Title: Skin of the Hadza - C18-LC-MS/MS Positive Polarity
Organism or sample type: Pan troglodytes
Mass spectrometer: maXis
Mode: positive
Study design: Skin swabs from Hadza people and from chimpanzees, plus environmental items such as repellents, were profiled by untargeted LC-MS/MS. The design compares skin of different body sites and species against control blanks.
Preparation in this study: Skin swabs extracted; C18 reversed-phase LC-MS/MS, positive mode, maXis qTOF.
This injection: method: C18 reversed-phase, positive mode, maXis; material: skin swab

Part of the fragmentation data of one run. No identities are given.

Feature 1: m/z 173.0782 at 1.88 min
<peaks>
105.0296; 19
114.0928; 68
122.0154; 21
125.9871; 25
128.0238; 24
132.0022; 19
132.1005; 14
150.0090; 32
151.0872; 15
153.0658; 27
155.0622; 21
155.1142; 14
157.0193; 22
173.0760; 100
</peaks>

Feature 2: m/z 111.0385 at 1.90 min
<peaks>
79.0139; 25
87.0037; 36
88.0219; 80
88.9992; 28
95.9595; 33
97.0286; 100
98.9921; 18
99.0111; 67
99.8704; 21
100.0095; 26
100.0314; 32
102.0298; 26
108.0195; 32
111.0386; 25
</peaks>

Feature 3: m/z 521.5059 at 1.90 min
<peaks>
284.9674; 37
297.9221; 48
325.8895; 36
373.3804; 56
376.3560; 44
412.9115; 39
428.8755; 40
465.3589; 38
474.9073; 39
477.1456; 57
498.4856; 100
498.9784; 63
505.2601; 47
507.4926; 69
</peaks>

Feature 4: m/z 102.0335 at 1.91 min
<peaks>
79.0170; 51
82.0180; 7
84.9572; 13
87.9426; 10
88.0230; 100
88.0881; 5
88.1254; 4
90.9264; 20
93.9812; 11
96.1134; 8
97.0292; 32
97.1316; 12
99.9499; 5
100.0334; 18
</peaks>

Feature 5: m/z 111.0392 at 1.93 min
<peaks>
79.0156; 24
87.0073; 70
88.0210; 67
97.0278; 100
97.0924; 14
97.9662; 65
98.0725; 46
99.0119; 61
</peaks>

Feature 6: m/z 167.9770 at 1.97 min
<peaks>
84.9609; 31
98.9584; 19
105.9854; 16
108.9430; 17
110.0081; 16
110.0706; 18
121.9704; 29
125.9861; 43
144.9589; 27
145.9892; 17
149.9614; 27
150.0018; 17
162.0087; 18
167.9755; 100
</peaks>

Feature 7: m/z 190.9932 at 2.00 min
<peaks>
98.9552; 13
100.0795; 13
105.9749; 10
108.9388; 13
116.9692; 14
126.9524; 10
129.0879; 11
130.0849; 17
139.9819; 26
148.9722; 11
149.9647; 16
167.9756; 100
168.9777; 16
190.9904; 16
</peaks>

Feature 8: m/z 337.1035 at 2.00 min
<peaks>
115.0719; 18
155.0574; 29
171.0623; 16
174.9509; 17
193.0497; 20
236.8961; 14
251.0808; 22
257.9445; 23
277.9825; 22
280.9739; 19
286.9037; 28
291.1116; 15
291.9841; 21
337.1034; 100
</peaks>

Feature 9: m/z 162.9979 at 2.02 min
<peaks>
97.9681; 11
98.9842; 10
101.0560; 10
105.0308; 14
121.9705; 11
124.0975; 8
125.9850; 10
126.9643; 17
138.9819; 10
139.9824; 100
140.9798; 10
143.9948; 15
144.9917; 11
162.9983; 24
</peaks>

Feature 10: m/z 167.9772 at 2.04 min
<peaks>
84.9601; 35
98.9546; 72
115.9687; 45
116.9672; 63
123.9825; 33
125.9865; 58
126.9503; 62
139.9809; 44
144.0024; 77
144.9586; 39
145.0660; 47
149.9672; 91
151.0982; 39
167.9762; 100
</peaks>

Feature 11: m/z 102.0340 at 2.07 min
<peaks>
79.0184; 87
88.0231; 100
91.0243; 26
97.0271; 76
100.0315; 91
</peaks>

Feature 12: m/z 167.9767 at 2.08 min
<peaks>
84.9592; 13
98.9553; 28
121.9783; 14
124.0866; 15
125.9850; 16
127.0900; 13
143.9986; 16
144.9966; 19
148.0555; 16
149.0951; 16
149.9673; 27
151.1046; 15
166.0960; 13
167.9776; 100
</peaks>

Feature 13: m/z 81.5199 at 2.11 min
<peaks>
78.9963; 68
79.0172; 100
</peaks>

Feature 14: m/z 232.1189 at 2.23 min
<peaks>
86.0625; 33
87.0416; 57
130.0842; 40
131.9777; 39
139.0735; 39
158.0856; 46
160.9658; 47
163.9790; 37
172.0952; 100
172.1281; 66
183.9988; 47
184.9061; 39
193.0045; 41
197.0125; 46
</peaks>

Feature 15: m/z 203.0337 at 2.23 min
<peaks>
87.0409; 33
143.9994; 100
144.9970; 84
161.9486; 32
162.0098; 32
163.0015; 47
164.0554; 31
171.1201; 50
175.1146; 32
180.0194; 35
180.9773; 54
183.0158; 46
198.0027; 52
199.9845; 64
</peaks>

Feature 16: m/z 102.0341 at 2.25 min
<peaks>
79.0193; 64
88.0230; 100
88.1034; 14
91.0292; 26
92.9054; 8
97.0274; 67
100.0079; 6
</peaks>

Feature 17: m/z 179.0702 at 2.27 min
<peaks>
97.0810; 30
98.9767; 47
121.9743; 57
126.0480; 51
133.0099; 40
136.9505; 48
138.9635; 30
139.9812; 54
159.9673; 38
161.0615; 100
162.0069; 59
163.0943; 40
175.0016; 34
179.0729; 63
</peaks>

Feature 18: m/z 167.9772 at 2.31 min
<peaks>
80.9469; 24
84.9615; 51
95.0505; 25
105.9859; 26
136.8993; 29
138.9822; 26
139.9818; 31
140.9887; 26
144.9602; 24
148.9713; 30
149.9671; 45
151.0367; 27
162.0069; 47
167.9765; 100
</peaks>

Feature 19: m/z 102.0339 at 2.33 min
<peaks>
79.0195; 34
79.0955; 4
80.0284; 6
81.0114; 11
84.9599; 12
87.9710; 15
88.0226; 100
91.0255; 16
97.0022; 9
97.0284; 27
97.0458; 4
99.8808; 5
100.0318; 14
</peaks>

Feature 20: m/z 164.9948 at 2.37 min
<peaks>
84.9613; 47
106.0238; 47
116.9699; 50
123.9663; 50
125.8920; 61
128.9712; 51
139.9827; 29
140.9875; 52
141.9817; 92
143.9935; 57
144.0197; 57
146.9526; 47
162.0160; 70
164.9967; 100
</peaks>

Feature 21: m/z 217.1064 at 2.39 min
<peaks>
85.9631; 13
113.9662; 15
125.9857; 13
144.1057; 15
158.0819; 33
174.9440; 14
175.9527; 14
176.9272; 10
177.1361; 12
194.1657; 14
194.8895; 11
194.9443; 19
211.0630; 10
217.1052; 100
</peaks>

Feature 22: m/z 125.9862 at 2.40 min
<peaks>
81.0705; 23
84.9605; 100
99.0025; 40
125.9879; 18
</peaks>

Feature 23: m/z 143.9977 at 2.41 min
<peaks>
84.9594; 100
97.9648; 28
116.9700; 70
117.9742; 48
120.9841; 54
121.9692; 67
122.0194; 72
124.0185; 83
125.9859; 42
143.9994; 98
</peaks>

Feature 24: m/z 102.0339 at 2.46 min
<peaks>
79.0185; 67
84.9638; 12
88.0229; 100
91.0264; 17
97.0287; 35
98.0317; 8
102.0364; 8
</peaks>

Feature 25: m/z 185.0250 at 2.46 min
<peaks>
113.9620; 38
117.9742; 45
121.9877; 47
141.9823; 52
142.9600; 48
143.9626; 42
143.9983; 37
144.9949; 43
158.9797; 59
162.0106; 100
163.1200; 34
164.1170; 38
169.9937; 52
178.9960; 32
</peaks>

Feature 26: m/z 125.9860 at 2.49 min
<peaks>
84.0457; 88
84.9618; 73
92.0241; 100
97.9942; 68
102.9723; 88
102.9904; 88
116.9656; 81
120.9795; 69
</peaks>

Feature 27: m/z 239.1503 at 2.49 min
<peaks>
89.0600; 56
107.0674; 51
133.0854; 100
159.0071; 58
162.0374; 59
168.9169; 43
172.0997; 45
173.9565; 42
181.0017; 42
196.9598; 58
217.9640; 59
226.0121; 62
228.9056; 50
236.0474; 35
</peaks>

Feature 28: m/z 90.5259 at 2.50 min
<peaks>
79.0169; 61
87.0022; 17
88.0037; 14
88.0231; 100
89.0015; 13
</peaks>

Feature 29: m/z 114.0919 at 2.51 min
<peaks>
90.9440; 14
93.9837; 15
110.0358; 16
114.0901; 100
</peaks>

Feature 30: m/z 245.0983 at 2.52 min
<peaks>
143.9994; 74
150.0538; 54
159.0047; 54
162.9981; 59
180.0134; 100
186.9212; 54
187.0539; 60
191.1824; 63
194.9449; 67
204.9298; 65
205.9329; 70
221.0156; 88
226.0002; 63
230.0532; 63
</peaks>

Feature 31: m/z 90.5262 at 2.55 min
<peaks>
79.0204; 100
79.5188; 57
79.5951; 12
87.7400; 8
88.0253; 75
88.5277; 57
</peaks>

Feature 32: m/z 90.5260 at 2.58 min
<peaks>
79.0188; 89
85.9908; 49
88.0227; 100
88.0755; 8
</peaks>

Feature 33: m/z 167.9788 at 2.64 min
<peaks>
84.9587; 35
97.9883; 22
126.9706; 22
137.0392; 19
139.0505; 17
139.9822; 18
143.9769; 21
143.9970; 36
144.9642; 38
146.0262; 20
149.9633; 25
155.1054; 37
162.0069; 18
167.9791; 100
</peaks>

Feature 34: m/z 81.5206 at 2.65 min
<peaks>
79.0178; 100
79.5188; 86
</peaks>

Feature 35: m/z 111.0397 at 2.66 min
<peaks>
87.0041; 49
88.0196; 60
98.9947; 21
106.0332; 100
108.0160; 85
</peaks>

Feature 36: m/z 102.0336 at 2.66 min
<peaks>
79.0205; 32
80.9077; 8
84.9599; 23
88.0233; 100
91.0224; 13
97.0300; 16
98.0691; 12
100.0339; 20
</peaks>

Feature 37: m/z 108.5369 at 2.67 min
<peaks>
77.9996; 74
87.0040; 63
96.0101; 67
97.0302; 48
97.8683; 24
98.8641; 52
99.9484; 79
106.0356; 100
</peaks>

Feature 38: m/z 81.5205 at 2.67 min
<peaks>
79.0196; 100
79.5197; 39
</peaks>

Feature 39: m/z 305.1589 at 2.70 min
<peaks>
84.9614; 25
199.1734; 15
208.0727; 14
214.0429; 15
215.1497; 15
222.9205; 21
228.9180; 17
238.0835; 16
244.1497; 23
246.9381; 25
257.1071; 19
263.0774; 17
281.0592; 15
305.1596; 100
</peaks>

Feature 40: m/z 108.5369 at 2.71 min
<peaks>
77.9979; 85
87.0059; 96
95.0294; 93
96.9990; 17
97.0294; 100
98.0140; 78
98.9868; 51
106.0337; 74
</peaks>

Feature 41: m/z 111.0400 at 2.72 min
<peaks>
87.0053; 74
88.0232; 39
90.0079; 39
96.0068; 30
97.0268; 79
97.9608; 15
99.0133; 100
100.0399; 38
100.8968; 12
108.0222; 48
109.0205; 8
111.0413; 69
</peaks>

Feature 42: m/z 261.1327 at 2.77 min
<peaks>
111.1168; 25
143.9949; 57
176.0399; 25
186.9046; 41
203.0351; 30
221.0446; 48
222.0457; 26
223.9964; 29
230.9258; 37
234.1426; 33
243.2311; 30
251.0196; 26
251.0511; 27
261.1312; 100
</peaks>

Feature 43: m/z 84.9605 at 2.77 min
<peaks>
84.9588; 100
</peaks>

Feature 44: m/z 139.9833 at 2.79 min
<peaks>
79.0213; 27
82.0274; 24
83.8945; 8
95.0874; 25
95.9755; 28
98.9629; 7
102.9723; 31
113.9619; 30
116.9677; 49
121.9700; 32
126.9605; 22
128.0201; 31
137.0554; 24
139.9828; 100
</peaks>

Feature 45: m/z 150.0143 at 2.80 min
<peaks>
89.0597; 24
97.9883; 24
107.9560; 26
110.0108; 30
113.9640; 33
116.9656; 16
117.9978; 34
127.0748; 10
131.9323; 19
132.0054; 27
132.0236; 38
146.0357; 17
150.0121; 100
</peaks>

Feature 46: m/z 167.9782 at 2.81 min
<peaks>
84.9590; 40
96.0613; 26
101.9420; 39
124.0938; 27
126.9684; 26
143.9964; 24
144.9595; 53
146.9628; 31
149.9701; 24
151.0369; 31
155.0485; 25
157.0577; 30
162.0072; 23
167.9784; 100
</peaks>

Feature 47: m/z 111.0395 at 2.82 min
<peaks>
77.9996; 38
79.0169; 71
83.0462; 32
87.0004; 41
88.0224; 97
97.0298; 50
99.0173; 100
99.9385; 10
99.9584; 16
100.0797; 38
105.0161; 44
109.0288; 41
</peaks>

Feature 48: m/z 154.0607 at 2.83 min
<peaks>
107.0266; 12
109.1037; 10
113.9664; 10
121.0462; 10
126.9765; 10
127.0354; 50
128.0421; 13
129.0460; 10
131.9783; 10
137.0511; 12
141.0517; 27
149.0038; 10
151.0355; 9
154.0606; 100
</peaks>

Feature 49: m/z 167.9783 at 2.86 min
<peaks>
84.9615; 32
98.9552; 21
98.9710; 26
105.9760; 19
116.9701; 19
125.0881; 19
126.9540; 20
132.9851; 28
139.9798; 28
143.9988; 19
149.9692; 33
152.9957; 26
155.9833; 24
167.9788; 100
</peaks>

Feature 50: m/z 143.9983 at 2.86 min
<peaks>
92.0872; 15
116.9679; 32
120.9776; 29
121.9680; 59
122.0141; 34
125.9903; 22
134.0119; 27
137.0556; 8
141.9753; 26
143.9984; 100
</peaks>

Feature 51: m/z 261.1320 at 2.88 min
<peaks>
85.0657; 31
95.0835; 16
98.1142; 16
125.9141; 26
159.0070; 21
162.0069; 21
168.9942; 26
197.0155; 16
203.0327; 15
219.9466; 21
232.0748; 20
238.0584; 23
246.9438; 20
261.1320; 100
</peaks>

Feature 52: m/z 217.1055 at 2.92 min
<peaks>
98.9887; 16
115.0342; 10
125.9857; 10
132.9826; 9
162.0071; 13
176.9774; 10
177.9760; 14
186.0682; 18
193.9441; 10
194.9464; 10
194.9838; 9
199.1396; 13
201.1055; 12
217.1045; 100
</peaks>

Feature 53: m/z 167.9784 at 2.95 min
<peaks>
79.0584; 36
84.9605; 82
120.9795; 52
125.9878; 100
126.9492; 38
139.9826; 30
140.9865; 46
143.9962; 40
144.9575; 72
145.0115; 40
147.0248; 43
149.9701; 67
163.0182; 43
167.9769; 85
</peaks>

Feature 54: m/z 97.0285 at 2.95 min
<peaks>
95.0350; 100
</peaks>

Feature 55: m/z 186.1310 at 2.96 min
<peaks>
85.0419; 68
97.9863; 50
125.9836; 54
128.1100; 40
132.9733; 41
137.0669; 43
141.0360; 55
141.0856; 55
143.9975; 40
153.0523; 40
159.9737; 42
162.0221; 53
163.1155; 100
181.1220; 46
</peaks>

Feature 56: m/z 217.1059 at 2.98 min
<peaks>
117.0580; 17
151.9790; 19
158.0808; 22
159.0697; 32
172.1205; 20
174.0903; 22
175.0754; 24
176.9349; 18
177.9307; 22
177.9811; 17
183.1048; 20
194.9503; 15
205.0122; 15
217.1035; 100
</peaks>

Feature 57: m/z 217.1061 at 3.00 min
<peaks>
105.0323; 13
115.9464; 12
140.0649; 15
158.0858; 15
159.0597; 13
159.1475; 9
176.9296; 15
177.9386; 11
177.9572; 12
194.0436; 20
194.9364; 15
199.1394; 8
211.9650; 12
217.1061; 100
</peaks>

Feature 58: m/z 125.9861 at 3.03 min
<peaks>
84.0184; 55
84.9585; 100
122.0162; 39
</peaks>

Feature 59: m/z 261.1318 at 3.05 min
<peaks>
82.0275; 24
137.0835; 22
144.9902; 26
173.0245; 15
181.0127; 21
191.0313; 16
203.9947; 18
226.1529; 27
232.0481; 17
235.0622; 15
235.0866; 17
243.0513; 18
246.1296; 17
261.1342; 100
</peaks>

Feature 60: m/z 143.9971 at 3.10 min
<peaks>
84.0420; 44
84.9583; 47
97.9922; 36
122.0173; 100
125.9844; 36
127.1106; 40
140.9818; 41
143.9958; 31
</peaks>

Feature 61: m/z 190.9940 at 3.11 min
<peaks>
98.9748; 31
105.9799; 48
126.9497; 22
132.1059; 27
139.9826; 48
149.9673; 72
151.9324; 21
159.0697; 22
166.9823; 26
167.9762; 100
168.9843; 42
169.9779; 23
172.9876; 24
181.0578; 37
</peaks>

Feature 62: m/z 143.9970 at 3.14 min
<peaks>
84.9600; 88
102.9703; 42
116.0022; 26
122.0172; 41
122.0404; 23
125.9890; 100
126.9494; 34
138.9848; 22
</peaks>

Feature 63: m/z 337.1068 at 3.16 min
<peaks>
91.0597; 15
101.0727; 13
170.0948; 17
187.0078; 14
219.9943; 15
284.1843; 18
311.8650; 15
311.9176; 14
314.6942; 15
315.8910; 15
327.8145; 14
332.2209; 15
335.1758; 14
337.1087; 100
</peaks>

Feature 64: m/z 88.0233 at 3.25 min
<peaks>
77.9995; 31
79.0178; 100
88.0250; 73
</peaks>

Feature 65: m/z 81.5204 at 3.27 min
<peaks>
77.4668; 50
79.0144; 100
79.0497; 23
79.9627; 14
</peaks>

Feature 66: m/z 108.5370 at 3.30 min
<peaks>
96.0062; 60
97.0322; 60
97.9588; 12
98.0139; 100
99.9882; 53
100.0141; 38
102.0504; 30
</peaks>

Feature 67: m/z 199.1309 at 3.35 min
<peaks>
107.0530; 17
115.9785; 18
144.0769; 21
154.9666; 18
156.1370; 75
158.0067; 24
160.0240; 26
164.0021; 18
175.9789; 22
178.0925; 19
179.0901; 18
183.1480; 43
194.9698; 23
199.1295; 100
</peaks>

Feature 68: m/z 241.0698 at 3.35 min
<peaks>
97.0634; 74
152.9486; 61
158.0783; 68
159.0697; 65
160.9938; 75
169.1029; 97
172.9955; 69
173.0948; 81
180.9936; 81
181.0418; 64
181.9927; 100
193.9633; 71
217.9639; 78
235.0648; 86
</peaks>

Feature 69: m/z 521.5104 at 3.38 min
<peaks>
159.0599; 58
168.9791; 59
219.0781; 54
236.8732; 63
248.9259; 53
252.0158; 58
302.0250; 69
334.1733; 54
335.9712; 65
403.9458; 80
425.9473; 56
468.9110; 61
498.4975; 100
507.5143; 86
</peaks>

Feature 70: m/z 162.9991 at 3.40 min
<peaks>
84.9597; 22
86.0000; 24
102.0163; 25
103.0531; 27
127.0301; 28
130.0619; 22
136.0866; 27
136.9950; 28
139.9837; 100
140.0628; 27
143.9936; 22
151.0673; 29
151.0834; 22
154.0820; 26
</peaks>

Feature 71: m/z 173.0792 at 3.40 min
<peaks>
97.9884; 46
100.0856; 34
107.0819; 34
109.0973; 38
116.9635; 34
131.9418; 47
132.0031; 59
136.9461; 41
150.0173; 96
150.9466; 35
155.9857; 45
158.0410; 46
159.0825; 52
173.0797; 100
</peaks>

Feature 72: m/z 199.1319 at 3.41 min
<peaks>
95.0894; 4
96.9950; 5
101.9480; 3
113.0194; 4
115.9572; 3
115.9765; 5
138.0511; 5
156.1389; 11
157.0502; 3
159.9864; 4
173.9881; 4
177.9804; 4
183.1483; 12
199.1322; 100
</peaks>

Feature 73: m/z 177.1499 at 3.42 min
<peaks>
97.9903; 22
101.0963; 100
118.1188; 8
121.0233; 33
125.0035; 34
132.0100; 20
136.0726; 14
150.0124; 35
155.0162; 20
157.9946; 35
159.9703; 28
173.0191; 29
177.1520; 27
</peaks>

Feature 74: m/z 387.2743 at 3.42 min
<peaks>
179.1183; 39
199.1301; 37
205.1285; 100
205.1633; 38
211.0659; 29
222.0069; 36
251.9683; 33
290.1982; 29
295.9571; 59
315.8554; 42
341.0115; 34
347.8449; 29
350.1254; 39
362.8240; 41
</peaks>

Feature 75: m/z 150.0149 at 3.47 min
<peaks>
89.0782; 21
92.0296; 29
122.0180; 20
126.0657; 63
128.0310; 22
132.0005; 26
148.0581; 29
150.0136; 100
</peaks>

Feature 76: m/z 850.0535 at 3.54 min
<peaks>
154.0674; 40
171.0687; 38
282.3374; 38
308.9613; 38
353.8523; 48
363.8705; 45
376.8408; 37
442.8956; 33
449.9528; 32
475.1619; 34
592.0533; 34
643.4644; 38
710.4171; 36
808.0075; 100
</peaks>

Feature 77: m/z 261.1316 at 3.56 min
<peaks>
101.0606; 17
114.0914; 30
143.9988; 17
162.0046; 25
176.9694; 17
177.0779; 18
186.1140; 18
186.1387; 19
189.0005; 29
207.1473; 24
214.0747; 17
219.9587; 16
245.1229; 20
261.1329; 100
</peaks>

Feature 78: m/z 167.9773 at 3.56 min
<peaks>
84.9597; 79
98.9558; 46
121.9677; 37
125.9634; 33
125.9874; 30
126.9538; 33
139.9780; 35
149.9710; 32
150.9360; 31
153.9882; 45
155.8515; 47
159.9965; 31
162.0071; 57
167.9771; 100
</peaks>

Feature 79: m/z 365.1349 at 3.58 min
<peaks>
111.1207; 49
156.1119; 44
158.9918; 50
202.1072; 41
207.9890; 41
241.8803; 32
255.0955; 40
280.8784; 31
284.9347; 47
305.9551; 35
307.9301; 32
308.0208; 56
359.2533; 41
365.1402; 100
</peaks>

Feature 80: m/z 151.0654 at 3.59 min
<peaks>
90.9021; 32
107.0858; 65
110.0043; 54
110.9782; 82
123.1143; 59
128.0176; 88
129.0296; 100
131.9731; 34
132.0188; 82
132.9823; 35
139.9801; 94
146.0306; 87
</peaks>

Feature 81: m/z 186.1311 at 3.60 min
<peaks>
75.0291; 14
89.0445; 12
99.0597; 18
116.9740; 10
127.0946; 23
143.9969; 14
145.1047; 17
162.0112; 11
162.9749; 11
163.1156; 100
164.1144; 13
174.0035; 11
181.1300; 12
186.1297; 29
</peaks>

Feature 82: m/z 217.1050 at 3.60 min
<peaks>
106.0309; 23
116.9891; 27
129.0681; 18
151.9347; 19
152.0572; 20
155.0036; 21
176.0684; 19
176.1158; 25
186.9285; 30
195.0417; 24
199.9536; 27
199.9930; 21
214.0336; 26
217.1034; 100
</peaks>

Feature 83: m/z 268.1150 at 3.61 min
<peaks>
99.0775; 36
134.0391; 41
172.0941; 68
182.9943; 22
186.1126; 26
187.1134; 31
192.8544; 37
195.0806; 77
221.0241; 31
224.9668; 43
247.2280; 27
249.1512; 32
265.0701; 53
268.1153; 100
</peaks>

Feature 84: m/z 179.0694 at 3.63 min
<peaks>
123.0438; 51
131.9733; 40
133.0604; 43
133.9955; 45
139.0409; 43
139.9802; 47
155.9872; 67
157.9966; 65
158.0332; 52
161.0606; 100
162.9344; 54
175.9551; 32
175.9791; 53
179.0728; 65
</peaks>

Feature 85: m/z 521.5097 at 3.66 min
<peaks>
192.8766; 48
229.9324; 43
237.0472; 41
264.0775; 47
338.1022; 38
365.9585; 55
404.8927; 47
426.4022; 39
456.3382; 59
498.4921; 45
498.9983; 58
507.5062; 100
509.0187; 45
519.5193; 44
</peaks>

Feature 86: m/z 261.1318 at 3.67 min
<peaks>
105.0323; 19
130.0844; 18
142.0746; 19
144.9900; 24
162.0103; 37
200.0074; 22
200.1198; 17
205.0009; 20
211.9506; 16
221.0510; 20
237.0474; 18
238.9613; 15
250.9373; 19
261.1316; 100
</peaks>

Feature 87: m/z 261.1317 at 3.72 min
<peaks>
101.0606; 27
117.0388; 18
143.9980; 22
159.9286; 21
162.0223; 19
179.9895; 16
203.0387; 29
218.0023; 18
220.0060; 28
221.0512; 19
229.0833; 19
239.0844; 17
252.0441; 18
261.1325; 100
</peaks>

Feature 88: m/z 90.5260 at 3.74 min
<peaks>
79.0175; 100
80.0199; 30
87.0014; 37
88.0229; 72
89.0148; 25
</peaks>

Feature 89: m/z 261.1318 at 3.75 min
<peaks>
136.0496; 18
143.9956; 18
162.0108; 24
178.9402; 14
178.9995; 22
186.1257; 17
187.0486; 18
187.9552; 19
197.9631; 15
221.0365; 15
222.0960; 15
258.0325; 15
259.1163; 16
261.1335; 100
</peaks>

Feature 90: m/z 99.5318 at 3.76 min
<peaks>
81.0330; 65
88.0215; 51
89.0880; 5
96.0107; 46
97.0279; 100
</peaks>

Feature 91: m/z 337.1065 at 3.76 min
<peaks>
95.0857; 61
129.0911; 40
162.0175; 62
185.0528; 43
192.0441; 39
198.9855; 31
239.0878; 40
265.0774; 42
267.0102; 46
272.1056; 41
311.0897; 54
315.1037; 48
331.7900; 39
337.1105; 100
</peaks>
